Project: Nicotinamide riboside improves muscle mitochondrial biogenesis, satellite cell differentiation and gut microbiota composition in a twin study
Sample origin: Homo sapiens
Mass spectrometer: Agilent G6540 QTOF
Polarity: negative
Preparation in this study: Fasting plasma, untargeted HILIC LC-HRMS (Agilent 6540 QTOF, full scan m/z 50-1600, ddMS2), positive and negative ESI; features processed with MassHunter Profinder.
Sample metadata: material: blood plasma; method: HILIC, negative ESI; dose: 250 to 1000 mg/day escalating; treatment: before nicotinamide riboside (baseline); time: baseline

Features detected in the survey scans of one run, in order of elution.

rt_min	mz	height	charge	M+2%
5.94	524.997	8.7e2	-	-
5.94	350.995	8.6e2	-	-
5.94	505.002	8.1e2	-	-
5.95	410.995	9.1e2	-	-
5.95	486.999	8.5e2	-	-
5.95	338.998	8.2e2	-	-
5.96	280.986	8.9e2	-	-
5.96	495.000	8.7e2	-	-
5.96	226.993	8.6e2	-	-
5.96	697.004	8.5e2	-	-
5.96	492.995	8.5e2	-	-
5.97	350.989	1.1e3	-	-
5.97	396.992	9.2e2	-	-
5.97	506.998	8.9e2	-	-
5.97	659.001	8.2e2	-	-
5.98	294.988	1.2e3	-	-
5.98	540.995	9.4e2	-	-
5.98	500.996	9.4e2	-	-
5.99	374.995	9.6e2	-	-
5.99	230.988	9.6e2	-	-
5.99	570.996	9.3e2	-	-
5.99	549.003	8.2e2	-	-
6.00	376.988	1.1e3	-	-
6.00	458.992	1.1e3	-	-
6.00	490.997	9.9e2	-	-
6.00	687.004	8.4e2	-	-
6.01	474.994	1.0e3	-	-
6.01	588.996	8.9e2	-	-
6.01	572.991	8.8e2	-	-
6.01	454.996	8.6e2	-	-
6.01	606.999	8.4e2	-	-
6.01	338.993	8.2e2	-	-
6.01	553.006	8.1e2	-	-
6.02	326.991	1.3e3	-	-
6.02	423.003	8.7e2	-	-
6.02	322.991	8.1e2	-	-
6.03	473.002	9.8e2	-	-
6.03	394.989	9.0e2	-	-
6.04	256.984	9.4e2	-	-
6.04	619.001	8.5e2	-	-
6.05	368.991	9.7e2	-	-
6.05	274.995	9.1e2	-	-
6.05	504.995	8.8e2	-	-
6.05	647.002	8.8e2	-	-
6.05	113.988	8.5e2	-	-
6.05	316.990	8.1e2	-	-
6.06	259.002	9.9e2	-	-
6.06	522.999	9.7e2	-	-
6.06	386.990	9.5e2	-	-
6.06	296.999	9.3e2	-	-
6.07	512.993	9.1e2	-	-
6.07	346.995	8.7e2	-	-
6.07	550.994	8.4e2	-	-
6.09	604.998	9.7e2	-	-
6.09	400.994	9.2e2	-	-
6.09	430.992	8.7e2	-	-
6.09	583.000	8.5e2	-	-
6.09	713.002	8.2e2	-	-
6.09	651.002	8.1e2	-	-
6.10	518.999	8.8e2	-	-
6.10	434.996	8.3e2	-	-
6.10	596.999	8.0e2	-	-
6.11	382.995	9.5e2	-	-
6.11	418.997	9.5e2	-	-
6.11	611.004	9.0e2	-	-
6.11	412.995	8.8e2	-	-
6.11	354.994	8.6e2	-	-
6.11	406.990	8.2e2	-	-
6.11	524.994	8.2e2	-	-
6.12	372.993	1.1e3	-	-
6.13	422.993	8.9e2	-	-
6.13	683.008	8.4e2	-	-
6.14	499.001	9.4e2	-	-
6.16	572.989	9.2e2	-	-
6.16	579.002	8.6e2	-	-
6.16	286.994	8.2e2	-	-
6.17	334.995	1.0e3	-	-
6.17	452.996	9.0e2	-	-
6.17	462.996	8.8e2	-	-
6.17	614.993	8.1e2	-	-
6.18	356.999	1.0e3	-	-
6.18	551.002	8.1e2	-	-
6.18	400.996	8.0e2	-	-
6.19	456.996	9.5e2	-	-
6.19	589.000	8.1e2	-	-
6.20	500.999	9.6e2	-	-
6.21	314.989	1.1e3	-	-
6.21	436.990	1.0e3	-	-
6.21	528.999	8.8e2	-	-
6.21	332.995	8.4e2	-	-
6.23	572.998	8.6e2	-	-
6.23	300.990	8.4e2	-	-
6.24	338.995	1.0e3	-	-
6.24	290.990	1.0e3	-	-
6.24	705.001	9.2e2	-	-
6.24	654.998	8.8e2	-	-
6.24	647.004	8.6e2	-	-
6.24	430.997	8.2e2	-	-
6.25	244.990	1.2e3	-	-
6.25	324.993	1.1e3	-	-
6.25	653.000	1.0e3	-	-
6.25	367.001	8.7e2	-	-
6.25	368.997	8.5e2	-	-
6.25	673.003	8.2e2	-	-
6.26	302.990	1.2e3	-	-
6.26	488.995	1.0e3	-	-
6.26	340.998	9.7e2	-	-
6.26	232.933	8.8e2	-	-
6.26	484.993	8.6e2	-	-
6.26	434.999	8.6e2	-	-
6.26	637.000	8.3e2	-	-
6.26	737.004	8.2e2	-	-
6.26	540.999	8.1e2	-	-
6.27	449.000	1.0e3	-	-
6.27	318.986	1.0e3	-	-
6.27	444.986	9.9e2	-	-
6.27	474.999	9.4e2	-	-
6.27	506.998	9.3e2	-	-
6.27	417.001	9.0e2	-	-
6.27	384.994	8.9e2	-	-
6.27	520.996	8.3e2	-	-
6.28	455.000	1.1e3	-	-
6.28	657.001	1.0e3	-	-
6.28	426.986	9.8e2	-	-
6.28	564.996	9.1e2	-	-
6.28	605.001	8.5e2	-	-
6.29	587.002	8.6e2	-	-
6.29	334.995	8.6e2	-	-
6.30	640.998	8.8e2	-	-
6.30	406.991	8.5e2	-	-
6.30	424.998	8.5e2	-	-
6.30	469.000	8.1e2	-	-
6.31	368.988	9.5e2	-	-
6.32	450.997	1.1e3	-	-
6.32	402.997	8.6e2	-	-
6.32	739.004	8.6e2	-	-
6.33	294.990	1.1e3	-	-
6.33	322.989	9.0e2	-	-
6.33	426.995	8.6e2	-	-
6.34	466.996	1.0e3	-	-
6.34	410.993	1.0e3	-	-
6.36	470.992	1.1e3	-	-
6.36	396.997	9.2e2	-	-
6.36	722.999	8.3e2	-	-
6.37	502.994	9.2e2	-	-
6.37	242.988	8.4e2	-	-
6.37	492.999	8.2e2	-	-
6.37	226.995	8.0e2	-	-
6.38	531.002	1.2e3	-	-
6.38	514.998	9.3e2	-	-
6.38	456.991	8.8e2	-	-
6.38	436.998	8.2e2	-	-
6.39	516.997	1.0e3	-	-
6.39	372.996	9.9e2	-	-
6.39	711.989	8.7e2	-	-
6.39	1060.005	8.7e2	-	-
6.39	388.995	8.2e2	-	-
6.40	1383.029	1.2e3	1	-
6.40	1035.013	1.2e3	-	-
6.40	1405.013	1.0e3	1	-
6.40	291.085	9.3e2	-	-
6.40	711.002	9.3e2	-	-
6.40	1382.023	8.5e2	-	-
6.41	342.997	1.0e3	-	-
6.41	473.000	9.8e2	-	-
6.41	320.999	9.8e2	-	-
6.41	350.996	8.7e2	-	-
6.41	513.000	8.5e2	-	-
6.41	378.992	8.2e2	-	-
6.42	392.994	8.8e2	-	-
6.42	521.002	8.1e2	-	-
6.43	734.986	1.0e3	-	-
6.43	338.999	9.9e2	-	-
6.43	1057.997	8.9e2	-	-
6.43	713.997	8.3e2	-	-
6.43	687.007	8.2e2	-	-
6.43	478.998	8.0e2	-	-
6.44	436.992	8.9e2	-	-
6.45	710.996	8.7e2	-	-
6.45	472.992	8.4e2	-	-
6.46	382.994	1.1e3	-	-
6.46	634.996	1.0e3	-	-
6.46	581.003	9.1e2	-	-
6.46	170.990	9.0e2	-	-
6.46	484.992	8.8e2	-	-
6.46	438.993	8.6e2	-	-
6.46	632.994	8.4e2	-	-
6.48	537.000	9.0e2	-	-
6.48	368.991	8.6e2	-	-
6.48	460.995	8.3e2	-	-
6.49	348.995	1.0e3	-	-
6.49	458.988	8.9e2	-	-
6.49	434.992	8.2e2	-	-
6.50	284.997	8.6e2	-	-
6.51	174.088	1.1e3	-	-
6.51	370.995	1.0e3	-	-
6.51	556.997	8.9e2	-	-
6.51	554.998	8.6e2	-	-
6.51	292.989	8.6e2	-	-
6.51	146.046	8.1e2	-	-
6.51	542.996	8.1e2	-	-
6.52	638.997	8.6e2	-	-
6.52	416.994	8.1e2	-	-
6.53	332.995	8.9e2	-	-
6.53	338.994	8.9e2	-	-
6.53	413.001	8.4e2	-	-
6.53	418.993	8.0e2	-	-
6.54	390.995	1.1e3	-	-
6.54	480.995	9.1e2	-	-
6.54	661.010	8.6e2	-	-
6.55	368.997	1.2e3	-	-
6.55	646.993	8.4e2	-	-
6.55	492.996	8.3e2	-	-
6.56	276.995	1.1e3	-	-
6.56	259.000	9.6e2	-	-
6.56	410.996	8.5e2	-	-
6.57	448.985	8.6e2	-	-
6.58	671.008	8.1e2	-	-
6.58	645.000	8.0e2	-	-
6.59	268.987	1.2e3	-	-
6.59	376.992	1.1e3	-	-
6.59	446.996	8.5e2	-	-
6.59	438.997	8.1e2	-	-
6.60	346.996	8.5e2	-	-
6.60	268.990	8.5e2	-	-
6.60	504.996	8.3e2	-	-
6.60	545.003	8.2e2	-	-
6.60	739.006	8.0e2	-	-
6.61	518.995	9.3e2	-	-
6.61	334.995	8.7e2	-	-
6.62	314.992	1.2e3	-	-
6.62	516.999	1.1e3	-	-
6.62	550.997	9.2e2	-	-
6.62	382.998	8.8e2	-	-
6.63	458.995	8.8e2	-	-
6.63	552.996	8.4e2	-	-
6.64	450.995	8.5e2	-	-
6.65	565.002	9.2e2	-	-
6.65	452.995	9.1e2	-	-
6.65	308.997	8.5e2	-	-
6.65	262.995	8.4e2	-	-
6.65	697.004	8.3e2	-	-
6.65	322.994	8.2e2	-	-
6.65	448.997	8.1e2	-	-
6.66	274.995	9.2e2	-	-
6.66	406.993	8.6e2	-	-
6.66	430.998	8.2e2	-	-
6.67	522.994	1.0e3	-	-
6.67	394.987	1.0e3	-	-
6.67	655.001	9.2e2	-	-
6.67	500.994	8.8e2	-	-
6.68	460.999	9.2e2	-	-
6.68	454.994	9.2e2	-	-
6.68	438.996	8.7e2	-	-
6.68	400.997	8.5e2	-	-
6.69	392.984	1.1e3	-	-
6.69	456.995	8.2e2	-	-
6.70	356.996	1.2e3	-	-
6.70	490.995	1.1e3	-	-
6.70	617.000	9.1e2	-	-
6.70	544.993	8.4e2	-	-
6.70	562.991	8.4e2	-	-
6.70	557.001	8.1e2	-	-
6.71	534.996	9.1e2	-	-
6.71	394.994	8.7e2	-	-
6.71	386.989	8.1e2	-	-
6.72	296.997	9.1e2	-	-
6.72	484.991	8.6e2	-	-
6.73	466.994	9.4e2	-	-
6.73	638.994	8.5e2	-	-
6.73	604.995	8.1e2	-	-
6.74	434.993	1.0e3	-	-
6.74	391.002	9.4e2	-	-
6.74	748.998	8.7e2	-	-
6.74	715.002	8.2e2	-	-
6.75	546.996	1.0e3	-	-
6.75	352.991	9.3e2	-	-
6.75	633.000	8.7e2	-	-
6.76	507.001	9.0e2	-	-
6.76	180.990	8.3e2	-	-
6.77	228.992	8.4e2	-	-
6.77	306.997	8.3e2	-	-
6.77	508.995	8.0e2	-	-
6.78	340.998	1.1e3	-	-
6.78	396.994	9.4e2	-	-
6.78	392.991	8.6e2	-	-
6.78	682.994	8.2e2	-	-
6.79	562.995	8.6e2	-	-
6.79	426.987	8.2e2	-	-
6.79	522.999	8.2e2	-	-
6.80	318.987	9.2e2	-	-
6.80	431.005	8.7e2	-	-
6.81	484.997	9.8e2	-	-
6.81	318.993	9.0e2	-	-
6.81	384.992	8.8e2	-	-
6.81	732.997	8.6e2	-	-
6.82	743.002	8.1e2	-	-
6.82	684.997	8.0e2	-	-
6.83	432.997	8.8e2	-	-
6.83	558.997	8.3e2	-	-
6.83	538.997	8.2e2	-	-
6.84	350.996	9.7e2	-	-
6.84	421.000	9.1e2	-	-
6.84	540.997	8.5e2	-	-
6.84	416.990	8.2e2	-	-
6.85	646.999	9.6e2	-	-
6.85	502.993	9.1e2	-	-
6.85	344.988	8.0e2	-	-
6.86	308.998	1.2e3	-	-
6.86	440.995	1.1e3	-	-
6.86	278.991	8.2e2	-	-
6.87	356.993	9.8e2	-	-
6.87	498.997	9.0e2	-	-
6.87	604.999	8.5e2	-	-
6.87	474.991	8.3e2	-	-
6.88	268.986	9.6e2	-	-
6.88	246.995	9.0e2	-	-
6.89	259.001	1.1e3	-	-
6.89	250.995	8.9e2	-	-
6.91	458.994	1.1e3	-	-
6.91	581.005	9.7e2	-	-
6.91	230.988	8.7e2	-	-
6.91	450.996	8.3e2	-	-
6.92	356.997	1.1e3	-	-
6.92	358.998	1.1e3	-	-
6.92	465.000	1.0e3	-	-
6.92	434.992	9.9e2	-	-
6.92	186.104	9.1e2	-	-
6.92	430.996	9.1e2	-	-
6.92	548.998	8.2e2	-	-
6.92	570.996	8.1e2	-	-
6.92	535.003	8.1e2	-	-
6.93	522.997	1.1e3	-	-
6.93	423.000	9.6e2	-	-
6.93	564.998	8.1e2	-	-
6.94	670.995	8.4e2	-	-
6.94	664.999	8.0e2	-	-
6.95	703.008	8.5e2	-	-
6.95	320.997	8.5e2	-	-
6.96	473.000	1.2e3	-	-
6.96	501.005	8.4e2	-	-
6.96	775.011	8.3e2	-	-
6.97	236.980	9.6e2	-	-
6.97	314.989	8.8e2	-	-
6.97	416.993	8.5e2	-	-
6.97	547.001	8.1e2	-	-
6.97	446.993	8.0e2	-	-
6.98	826.999	8.1e2	-	-
6.98	518.995	8.0e2	-	-
6.99	468.993	8.8e2	-	-
6.99	533.001	8.6e2	-	-
6.99	402.998	8.2e2	-	-
7.00	350.991	1.2e3	-	-
7.00	336.990	9.6e2	-	-
7.00	516.995	8.4e2	-	-
7.00	476.996	8.2e2	-	-
7.00	793.004	8.2e2	-	-
7.01	326.996	1.0e3	-	-
7.01	747.009	8.8e2	-	-
7.01	438.996	8.5e2	-	-
7.01	396.993	8.1e2	-	-
7.02	420.994	9.2e2	-	-
7.03	584.998	1.1e3	-	-
7.03	487.001	1.0e3	-	-
7.03	302.988	8.5e2	-	-
7.03	406.995	8.0e2	-	-
7.04	598.997	8.8e2	-	-
7.05	436.995	8.7e2	-	-
7.05	555.004	8.3e2	-	-
7.06	264.992	1.2e3	-	-
7.06	376.989	1.1e3	-	-
7.06	364.992	8.3e2	-	-
7.07	418.998	9.5e2	-	-
7.07	392.995	8.2e2	-	-
7.07	256.988	8.1e2	-	-
7.08	390.999	1.1e3	-	-
7.08	400.997	8.6e2	-	-
7.08	679.006	8.3e2	-	-
7.09	360.994	9.9e2	-	-
7.09	408.990	9.6e2	-	-
7.09	520.997	9.2e2	-	-
7.09	318.984	8.6e2	-	-
7.09	502.990	8.5e2	-	-
7.10	502.999	8.3e2	-	-
7.11	450.998	9.8e2	-	-
7.11	516.999	9.6e2	-	-
7.11	470.995	8.6e2	-	-
7.11	382.998	8.6e2	-	-
7.12	540.997	9.0e2	-	-
7.12	412.999	8.8e2	-	-
7.12	455.003	8.6e2	-	-
7.13	362.991	9.4e2	-	-
7.13	372.995	9.2e2	-	-
7.13	376.994	9.0e2	-	-
7.13	346.994	8.4e2	-	-
7.13	569.001	8.1e2	-	-
7.14	867.013	8.0e2	-	-
7.16	468.993	8.3e2	-	-
7.16	552.995	8.3e2	-	-
7.16	803.001	8.0e2	-	-
